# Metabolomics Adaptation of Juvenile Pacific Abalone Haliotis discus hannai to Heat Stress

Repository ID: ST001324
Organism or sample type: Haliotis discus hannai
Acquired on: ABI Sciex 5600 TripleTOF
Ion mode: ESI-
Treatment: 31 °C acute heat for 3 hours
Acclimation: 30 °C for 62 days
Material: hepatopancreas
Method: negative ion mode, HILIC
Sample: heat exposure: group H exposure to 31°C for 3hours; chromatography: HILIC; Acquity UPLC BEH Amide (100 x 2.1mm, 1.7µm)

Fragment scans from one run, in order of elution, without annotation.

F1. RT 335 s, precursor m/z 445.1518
61.9901 100
141.0116 67
308.1973 67
367.2233 67
59.0203 33
113.0271 33
116.9602 33
124.0057 33
130.0701 33
198.9503 33
223.0316 33
280.9709 33
294.8911 33
310.9369 33
366.1577 33
376.8893 33
385.2507 33
71.0155 29
87.0051 29
88.0438 29
89.0196 29
101.0219 29

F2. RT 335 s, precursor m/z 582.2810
127.0016 100
141.0217 100
400.8661 100
418.1325 100
128.0315 50
223.1113 50
376.8975 50
394.8424 50
440.8499 50
458.9030 50
500.2143 50
61.9890 43
136.0399 43
139.0825 43
181.0168 43
188.9426 43
193.0345 43
209.0537 43
215.0762 43
220.0322 43
246.9731 43
255.0460 43

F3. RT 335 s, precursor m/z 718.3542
582.2620 100
328.9887 50
410.9965 50
450.9750 50
492.9490 50
495.0042 50
532.9944 50
557.1736 50
41.9989 43
313.1189 43
324.1230 43
330.0142 43
338.1539 43
494.0073 43
498.1013 43
507.2383 43
513.9990 43
518.9780 43
519.2310 43
520.1023 43
521.2150 43
536.0387 43

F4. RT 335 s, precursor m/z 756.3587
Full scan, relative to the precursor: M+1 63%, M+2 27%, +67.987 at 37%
718.3248 100
155.0485 67
169.0599 67
256.0771 67
141.0217 33
197.0520 33
286.0558 33
485.2044 33
510.9322 33
612.7774 33
674.2291 33
696.1524 33
696.2933 33
704.3895 33
628.0948 29
631.1874 29
634.4185 29
636.1257 29
643.0204 29
650.1422 29
653.1124 29
658.2835 29

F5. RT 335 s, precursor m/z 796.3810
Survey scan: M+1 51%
141.0166 100
733.9872 50
736.1552 50
752.2641 50
756.3901 50
778.3257 50
323.0967 43
335.1346 43
357.1861 43
385.0632 43
413.1817 43
430.1576 43
432.1623 43
467.1887 43
474.1643 43
485.8423 43
651.9888 43
652.8108 43
670.2830 43
673.0145 43
675.0613 43
677.3342 43

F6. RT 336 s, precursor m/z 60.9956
60.9917 100

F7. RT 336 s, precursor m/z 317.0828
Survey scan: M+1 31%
80.9635 100
59.0149 50
79.9588 50
121.9905 50
124.0104 50
192.0907 50
194.1040 50
220.0822 50
224.9982 50
274.0648 50
41.9971 43
72.9997 43
74.9907 43
87.0065 43
88.0359 43
101.0289 43
110.0234 43
113.0331 43
117.0681 43
126.0768 43
127.1109 43
131.0480 43

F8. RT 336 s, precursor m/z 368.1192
218.0086 100
124.0088 20
121.9921 7
200.0042 7
143.9791 4
152.0343 4
166.0186 4
187.9934 4
203.9988 4
230.0090 4
286.0630 4
79.9613 2
136.0039 2
145.9979 2
173.9812 2
180.0293 2
220.2594 2
222.0253 2
254.0057 2
262.0302 2

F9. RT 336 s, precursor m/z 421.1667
72.9949 100
71.0131 67
124.0041 67
218.0107 67
279.1224 67
59.0171 33
101.0219 33
113.0257 33
131.0319 33
174.9929 33
215.0000 33
246.9886 33
256.9955 33
296.9096 33
339.0486 33
60.9895 29
79.9551 29
96.9755 29
108.0103 29
115.0003 29
122.0231 29
126.0532 29

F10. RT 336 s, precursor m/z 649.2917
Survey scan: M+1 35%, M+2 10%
421.1380 100
175.0245 41
183.0779 41
100.0398 27
227.0984 27
403.1342 27
87.0117 14
124.0339 14
131.0336 14
267.0794 14
400.8689 14
440.8618 14
469.1226 14
522.8525 14
71.0155 12
85.0345 12
204.0751 12
210.0444 12
217.0945 12
225.0087 12
469.0099 12
470.2860 12

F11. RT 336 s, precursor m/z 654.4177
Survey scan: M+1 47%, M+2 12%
649.2681 100
624.3601 75
141.0166 50
421.1293 50
124.0057 25
306.0743 25
328.0565 25
591.3854 25
636.3491 25
106.9846 21
142.0515 21
145.1010 21
157.0058 21
172.0957 21
175.0282 21
192.9252 21
227.0962 21
236.0930 21
272.0863 21
283.1280 21
307.1004 21
328.9760 21

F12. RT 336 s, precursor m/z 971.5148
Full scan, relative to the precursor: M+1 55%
141.0116 100
454.2906 100
624.3636 100
654.3809 100
756.9506 100
868.9222 100
59.0117 86
124.0120 86
147.8682 86
183.0266 86
286.0558 86
328.9658 86
532.0377 86
536.2665 86
606.5905 86
620.3810 86
654.1975 86
654.6829 86
711.0253 86
727.9879 86
785.2964 86
785.9108 86

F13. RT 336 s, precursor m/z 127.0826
45.0006 100

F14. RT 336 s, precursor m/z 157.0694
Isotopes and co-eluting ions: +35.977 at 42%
59.0128 100
93.0499 20
78.9592 10
95.0643 10
61.0203 5
55.0183 4
72.9950 4
76.9739 4
81.0407 4
98.0358 4
98.9507 4
111.0577 4

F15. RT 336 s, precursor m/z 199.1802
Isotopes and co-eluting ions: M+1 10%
116.9511 100
59.0150 50
90.9740 50
61.0181 43
72.0102 43
73.0418 43
76.9702 43
99.0150 43
111.0415 43
113.0137 43
114.9748 43

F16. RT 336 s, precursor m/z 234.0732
71.0179 100
79.9576 100
58.0313 67
72.9914 67
85.0306 67
115.0019 67
59.0182 33
61.9879 33
89.0236 33
100.0370 33
126.0580 33
155.9406 33
43.0205 29
55.0183 29
69.0352 29
74.0264 29
75.9197 29
80.9155 29
82.9942 29
84.0499 29
88.0425 29
94.0271 29

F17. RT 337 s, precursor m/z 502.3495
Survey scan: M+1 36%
61.9890 100
334.9007 49
89.0263 24
127.0159 12
141.0117 12
145.0452 12
255.0775 12
338.1799 12
420.1236 12
440.3044 12
85.0332 10
99.0485 10
101.0219 10
113.0332 10
126.0595 10
130.9902 10
149.0446 10
153.0150 10
154.0650 10
157.0622 10
173.0538 10
180.0747 10

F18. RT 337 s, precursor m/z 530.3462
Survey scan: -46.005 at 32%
61.9901 100
304.0373 23
450.3188 23
154.0598 12
282.9508 12
448.1653 12
500.3182 12
100.9866 10
118.0479 10
124.0089 10
126.0611 10
130.0654 10
132.0167 10
135.0420 10
141.0301 10
144.0551 10
148.0358 10
160.0189 10
170.0463 10
181.0188 10
306.9824 10
334.1245 10

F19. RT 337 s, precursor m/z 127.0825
44.9987 100

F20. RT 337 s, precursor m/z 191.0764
87.0563 100
67.0162 67
71.0167 67
74.0251 67
81.9935 67
85.0306 67
43.0187 33
44.9977 33
56.0151 33
59.0160 33
83.0147 33
97.0351 33
99.0094 33
131.0497 33
55.0162 29
57.0336 29
61.0302 29
61.9879 29
65.9939 29
68.9955 29
72.0102 29
72.9926 29

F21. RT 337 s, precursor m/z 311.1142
188.9388 100
59.0139 57
204.9715 57
96.9604 28
99.0052 28
228.9404 28
73.0238 14
75.0041 14
82.9763 14
164.9846 14
214.9094 14
267.0313 14
274.8775 14
44.9959 12
78.9592 12
80.9660 12
85.0047 12
96.0203 12
98.0218 12
100.0820 12
100.9866 12
102.0542 12

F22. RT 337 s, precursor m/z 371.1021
188.9388 100
59.0150 67
96.9714 67
131.0433 67
228.9340 67
288.8914 67
78.9655 33
89.0196 33
113.0242 33
124.0104 33
126.9019 33
149.0052 33
183.9975 33
218.0066 33
223.0338 33
311.1700 33
311.2964 33
354.2178 33
43.0187 29
71.0155 29
72.0078 29
83.0134 29

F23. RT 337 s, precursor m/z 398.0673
71.0120 100
89.0263 100
229.9409 100
59.0160 50
61.9879 50
113.0182 50
127.0349 50
142.0097 50
145.0553 50
216.0998 50
219.0162 50
272.0911 50
72.0126 43
80.9623 43
84.9814 43
90.0248 43
101.0233 43
115.0366 43
146.0438 43
152.0413 43
183.0532 43
191.0599 43

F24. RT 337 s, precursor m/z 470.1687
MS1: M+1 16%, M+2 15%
203.0146 100
61.9890 60
59.0139 20
95.9762 20
141.0167 20
233.0433 20
262.0190 20
265.0600 20
370.2215 20
94.0353 17
117.0743 17
123.0561 17
137.0334 17
139.0494 17
144.0618 17
155.0363 17
164.0059 17
179.0634 17
190.0628 17
191.0443 17
198.1088 17
200.0460 17

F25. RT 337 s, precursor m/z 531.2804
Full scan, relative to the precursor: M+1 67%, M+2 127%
61.9901 100
78.9205 67
59.0225 33
329.0908 33
470.1216 33
487.1908 33
101.0050 29
115.0366 29
124.0104 29
127.0523 29
132.0538 29
141.0117 29
146.0489 29
189.0508 29
195.0411 29
207.0470 29
227.0921 29
230.1412 29
276.0414 29
284.9874 29
286.0631 29
287.1432 29

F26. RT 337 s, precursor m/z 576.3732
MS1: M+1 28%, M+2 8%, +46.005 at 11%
124.0104 100
79.9576 24
411.9773 24
61.9879 12
78.9155 12
122.9860 12
206.0110 12
286.9622 12
328.9837 12
329.9888 12
410.9796 12
425.0781 12
516.1520 12
59.0160 10
118.0494 10
124.9276 10
141.0201 10
189.0702 10
190.9550 10
197.0461 10
199.0872 10
394.0359 10

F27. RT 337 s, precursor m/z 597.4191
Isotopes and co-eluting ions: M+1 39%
124.0058 100
188.0937 100
290.1228 100
141.0184 50
143.0348 50
269.1458 50
537.1718 50
560.7754 50
579.3564 50
142.0499 43
144.0635 43
145.0875 43
146.0591 43
174.0814 43
186.0754 43
201.9787 43
205.0822 43
211.0599 43
213.0142 43
214.1067 43
223.0422 43
408.9252 43

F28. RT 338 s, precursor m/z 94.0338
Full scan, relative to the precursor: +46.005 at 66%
94.0353 100
40.0192 86
64.0090 86
65.0158 86
66.0328 86
76.9751 86

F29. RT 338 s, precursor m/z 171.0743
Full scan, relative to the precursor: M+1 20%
43.0196 100
109.0674 100
59.0160 86
65.0033 86
72.9926 86
82.0279 86
88.0385 86
96.9714 86
99.0094 86
107.0530 86
111.0059 86
118.0296 86
122.0123 86
127.0729 86
128.0077 86

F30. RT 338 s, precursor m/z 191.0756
41.0040 100
67.0162 67
74.0239 67
87.0130 67
42.0354 33
57.0347 33
59.0096 33
71.0143 33
72.9950 33
105.0601 33
131.0449 33
44.9959 29
56.0119 29
83.0544 29
85.0293 29
89.0223 29
97.0406 29
98.0260 29
99.0136 29
103.0047 29
104.0328 29
107.1475 29

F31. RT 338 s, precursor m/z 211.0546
41.9980 100
84.0229 50
121.0348 50
137.0186 50
139.0329 50
151.0034 50
45.9959 43
78.9592 43
80.0292 43
84.9969 43
94.9807 43
98.9940 43
122.9641 43
152.9733 43
160.8965 43
191.0579 43

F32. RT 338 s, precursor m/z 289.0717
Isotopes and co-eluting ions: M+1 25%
57.0347 100
61.9901 100
124.0104 100
126.0059 100
127.0001 100
211.1518 100
59.0160 86
71.0179 86
98.9465 86
111.0044 86
113.0242 86
114.9989 86
121.0270 86
128.0331 86
131.0368 86
155.0346 86
168.0164 86
170.1068 86
175.0227 86
176.0430 86
182.9278 86
183.0875 86

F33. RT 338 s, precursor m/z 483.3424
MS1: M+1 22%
243.1366 100
262.0849 100
155.0433 50
202.0765 50
354.1728 50
356.2493 50
357.1517 50
400.9366 50
434.9510 50
439.2965 50
99.0122 43
100.0370 43
102.0556 43
113.0197 43
118.0540 43
124.0590 43
131.0416 43
133.0229 43
151.0518 43
161.0427 43
163.0768 43
166.0241 43

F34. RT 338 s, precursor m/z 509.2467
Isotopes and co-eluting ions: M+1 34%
61.9879 100
141.0117 22
189.0431 22
207.0470 22
386.1948 22
59.0160 11
169.0545 11
180.9904 11
200.0421 11
234.0569 11
246.9820 11
263.1029 11
384.9558 11
398.1893 11
416.2153 11
89.0210 10
98.0246 10
99.0122 10
99.9274 10
146.0370 10
153.0758 10
154.0510 10

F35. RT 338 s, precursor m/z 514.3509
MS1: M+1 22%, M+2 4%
61.9879 100
452.3280 7

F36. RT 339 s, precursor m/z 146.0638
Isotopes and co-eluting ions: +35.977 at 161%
61.9913 100
56.9975 33
103.0504 33
41.9989 29
72.0508 29
73.0298 29
74.0324 29

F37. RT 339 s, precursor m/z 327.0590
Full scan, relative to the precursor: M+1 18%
59.0150 100
85.0281 100
130.0831 100
83.0506 67
113.0228 67
120.9699 67
155.0242 67
195.1511 67
245.1217 67
41.9999 33
81.0344 33
91.0330 33
116.0729 33
141.0001 33
179.1011 33
265.1745 33
267.1164 33
282.0699 33
283.0715 33
283.2228 33
58.0302 29
86.9253 29

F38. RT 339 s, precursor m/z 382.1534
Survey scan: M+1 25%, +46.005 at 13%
71.0132 100
75.0078 100
130.0446 100
338.0638 100
122.9736 67
142.0416 67
143.0315 67
202.0726 67
293.0553 67
322.0999 67
58.0281 33
59.0161 33
83.0083 33
96.9659 33
113.0183 33
115.0381 33
124.0042 33
125.0172 33
179.0541 33
262.0964 33
57.0357 29
70.0278 29

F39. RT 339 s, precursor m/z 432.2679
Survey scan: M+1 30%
61.9879 100
59.0150 4
186.0832 4
124.0105 2
238.0319 2
327.1741 2
352.2344 2
372.0924 2
382.0993 2
388.1056 2

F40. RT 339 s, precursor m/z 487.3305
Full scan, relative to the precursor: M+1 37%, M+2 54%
61.9891 100
265.0739 67
131.0417 33
141.0151 33
175.0284 33
179.0447 33
322.9378 33
355.0913 33
80.9610 29
87.0052 29
101.0248 29
116.9238 29
145.0588 29
150.0414 29
159.0108 29
161.0446 29
167.0416 29
173.0909 29
177.0271 29
184.1139 29
280.1167 29
287.1290 29

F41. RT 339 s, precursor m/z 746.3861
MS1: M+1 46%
61.9891 100
492.2290 100
141.0168 50
480.1722 50
482.1420 50
631.2797 50
686.3287 50
156.9918 43
170.0464 43
195.0569 43
258.1866 43
294.8962 43
298.9935 43
300.0880 43
306.1533 43
375.9844 43
390.1098 43
391.9550 43
397.1918 43
458.1872 43
496.1966 43
501.0165 43

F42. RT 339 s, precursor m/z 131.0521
74.0288 100
72.0210 86
75.5748 86
80.9964 86

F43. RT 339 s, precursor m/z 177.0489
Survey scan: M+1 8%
94.9821 100
59.0150 67
76.9702 67
71.0096 33
87.0052 33
43.0178 29
45.0006 29
59.9677 29
68.0162 29
72.9938 29
78.9156 29
79.9576 29
93.9686 29
98.9493 29
111.0459 29
115.0833 29
116.9527 29
133.0295 29

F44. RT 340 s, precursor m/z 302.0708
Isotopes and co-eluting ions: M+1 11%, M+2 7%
124.0074 100
61.9891 94
182.0167 45
79.9576 5
136.0056 5
59.0150 3
74.0252 3
100.0427 3
106.9876 3
143.1206 3
179.1199 3
78.9193 2
80.9661 2
82.0267 2
94.9794 2
98.0261 2
99.0206 2
112.0403 2
125.9854 2
128.0348 2
130.0478 2
139.0926 2

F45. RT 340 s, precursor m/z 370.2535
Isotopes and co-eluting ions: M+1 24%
243.1696 100
83.0506 80
61.9857 40
130.0879 40
308.2321 40
352.2318 40
353.2189 40
42.0008 20
59.0161 20
87.0052 20
203.9889 20
204.9676 20
224.1812 20
225.1523 20
232.9190 20
269.1552 20
334.2299 20
80.9636 17
85.0281 17
88.0096 17
99.0024 17
122.9751 17

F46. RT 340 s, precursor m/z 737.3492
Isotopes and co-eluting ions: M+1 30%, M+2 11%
465.1653 100
175.0246 40
227.1113 27
447.1427 27
85.0294 13
87.0065 13
113.0242 13
120.9684 13
131.0320 13
141.0168 13
677.4482 13
715.8267 13
734.9705 13
73.0298 11
105.9711 11
112.0002 11
122.9813 11
125.8341 11
151.0812 11
163.0661 11
165.1038 11
179.9937 11

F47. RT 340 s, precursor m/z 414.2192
170.0445 100
98.0594 58
174.0425 29
192.0480 29
296.1064 29
72.9962 14
112.0418 14
118.0541 14
126.0706 14
145.0977 14
169.0674 14
195.0569 14
290.9709 14
294.1196 14
324.0955 14
333.9807 14
370.1648 14
396.1953 14
74.0409 12
81.0483 12
82.0712 12
90.0209 12

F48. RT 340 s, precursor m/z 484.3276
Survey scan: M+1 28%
356.2494 100
243.1718 50
353.2109 50
466.3086 50
83.0557 25
115.0396 25
263.0779 25
309.2099 25
369.1921 25
440.2603 25
458.8522 25
466.1447 25
89.0210 21
102.0230 21
106.9847 21
110.0206 21
124.0011 21
129.0992 21
179.0578 21
186.0295 21
189.1398 21
195.0372 21

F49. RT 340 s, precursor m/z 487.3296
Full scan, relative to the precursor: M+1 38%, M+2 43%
484.3013 100
61.9902 18
116.9299 18
322.9706 18
59.0128 9
101.0191 9
113.0153 9
131.0385 9
141.0117 9
175.0321 9
203.0687 9
213.0553 9
261.1259 9
265.0692 9
279.1391 9
337.1084 9
374.0766 9
397.1190 9
469.2599 9
485.7559 9
42.0008 8
282.9675 8

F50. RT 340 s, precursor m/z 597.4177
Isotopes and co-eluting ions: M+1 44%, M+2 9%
550.2231 100
338.1464 11
339.1964 11
61.9857 9
83.0135 9
105.0242 9
124.0105 9
133.0197 9
137.0368 9
154.9927 9
173.0188 9
175.0246 9
201.0910 9
210.0893 9
214.0677 9
248.1142 9
282.1501 9
321.1221 9
346.1473 9
360.3966 9
367.1105 9
376.0961 9

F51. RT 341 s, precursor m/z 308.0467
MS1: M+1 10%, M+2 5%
124.0089 100
183.0172 42
96.0203 27
151.0173 14
222.0129 10
41.9980 7
140.0089 7
179.0127 7
69.0096 5
79.9589 5
80.9648 5
97.0005 5
106.9803 5
125.0109 5
139.0263 5
165.0424 5
187.9935 5
204.9877 5
218.0108 5
220.9944 5
61.9902 2
85.0306 2

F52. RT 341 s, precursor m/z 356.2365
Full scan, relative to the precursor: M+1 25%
41.9989 100
83.0506 67
112.0448 67
124.0058 67
207.1563 67
229.1531 67
278.1866 67
294.2208 67
320.1985 67
338.2058 67
59.0193 33
61.9890 33
96.0176 33
113.0272 33
115.0019 33
117.0211 33
183.0210 33
211.1049 33
225.1649 33
312.1401 33
339.1835 33
60.0178 29

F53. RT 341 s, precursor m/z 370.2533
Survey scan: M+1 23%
243.1740 100
83.0519 50
124.0058 50
225.1649 50
232.9297 50
308.2345 50
334.2273 50
352.1790 50
353.2003 50
61.9890 25
96.9576 25
125.0738 25
127.0413 25
130.0911 25
199.1943 25
207.1441 25
220.0136 25
224.1791 25
288.0537 25
309.2098 25
356.2255 25
41.9971 21

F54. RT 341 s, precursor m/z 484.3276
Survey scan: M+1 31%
353.2109 100
466.2964 75
83.0493 50
225.1649 50
338.2394 50
356.2468 50
357.2581 50
406.1735 50
440.3105 50
98.0594 25
124.0074 25
127.0350 25
143.0449 25
243.1674 25
244.1391 25
411.7065 25
482.7870 25
328.0516 21
332.2392 21
335.2120 21
339.2274 21
352.1895 21

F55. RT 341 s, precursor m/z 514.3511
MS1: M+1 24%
61.9890 100
452.3252 6
484.3013 4

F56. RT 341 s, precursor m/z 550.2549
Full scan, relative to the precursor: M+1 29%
382.1706 100
61.9879 32
452.3342 24
154.0476 16
171.0723 16
228.0992 16
264.1023 16
277.1352 16
281.1360 16
334.1554 16
338.1567 16
396.1506 16
475.1995 16
548.5169 16
114.0575 8
127.0540 8
167.0543 8
180.0804 8
184.0795 8
263.1030 8
285.1251 8
295.0989 8

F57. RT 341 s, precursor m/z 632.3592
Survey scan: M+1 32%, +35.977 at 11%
542.2911 100
550.2231 73
602.3240 53
572.3053 51
554.2917 29
226.0831 16
584.2954 16
295.1761 12
570.2766 12
171.0741 8
382.1706 8
418.1213 8
500.2744 8
540.2706 8
566.3067 8
600.2874 8
614.2955 8
61.9946 4
179.0578 4
185.0437 4
186.0908 4
195.0510 4

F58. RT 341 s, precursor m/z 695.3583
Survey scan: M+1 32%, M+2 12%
602.3137 100
632.3217 86
572.3019 40
542.3075 29
61.9868 23
554.3017 17
584.2921 17
552.2688 11
570.2966 11
600.3011 11
614.2990 11
195.0549 6
384.2311 6
389.0807 6
418.1300 6
441.2191 6
510.2784 6
522.1719 6
536.2961 6
551.0937 6
562.2774 6
582.2997 6

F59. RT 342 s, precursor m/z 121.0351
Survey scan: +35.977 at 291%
59.0139 100
61.0170 100
60.0167 12
77.0072 11

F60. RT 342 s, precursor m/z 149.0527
71.0131 100
59.0117 50
74.0239 43
74.9907 43
77.0368 43
79.9589 43
89.0223 43

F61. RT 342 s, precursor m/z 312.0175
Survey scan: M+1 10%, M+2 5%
170.9859 100
149.9863 50
268.9937 31
160.9999 30
176.0151 25
198.9781 24
225.9901 23
214.9713 20
165.0027 19
241.0027 13
80.9635 9
241.9811 8
121.9999 6
133.9924 6
213.9875 6
124.0058 5
149.0052 5
197.9922 5
204.0090 5
96.0189 4
166.0495 4
182.9829 4

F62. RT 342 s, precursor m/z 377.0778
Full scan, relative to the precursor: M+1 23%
371.2227 100
243.1695 41
272.0795 41
353.1977 41
87.0065 28
143.0415 28
177.0308 28
59.0128 14
83.0506 14
89.0263 14
99.0527 14
128.0364 14
129.0114 14
144.0703 14
145.0486 14
160.0012 14
176.0058 14
179.0503 14
184.0776 14
195.0608 14
198.9504 14
210.0913 14

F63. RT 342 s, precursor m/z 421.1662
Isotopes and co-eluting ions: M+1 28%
133.0116 100
294.9781 67
61.9890 33
72.9914 33
119.0348 33
124.0120 33
154.0511 33
167.0869 33
195.0451 33
213.0327 33
216.0482 33
234.0549 33
235.0190 33
241.0049 33
285.0064 33
301.9996 33
331.0287 33
361.0424 33
377.0614 33
403.0555 33
141.0284 29
221.0445 29
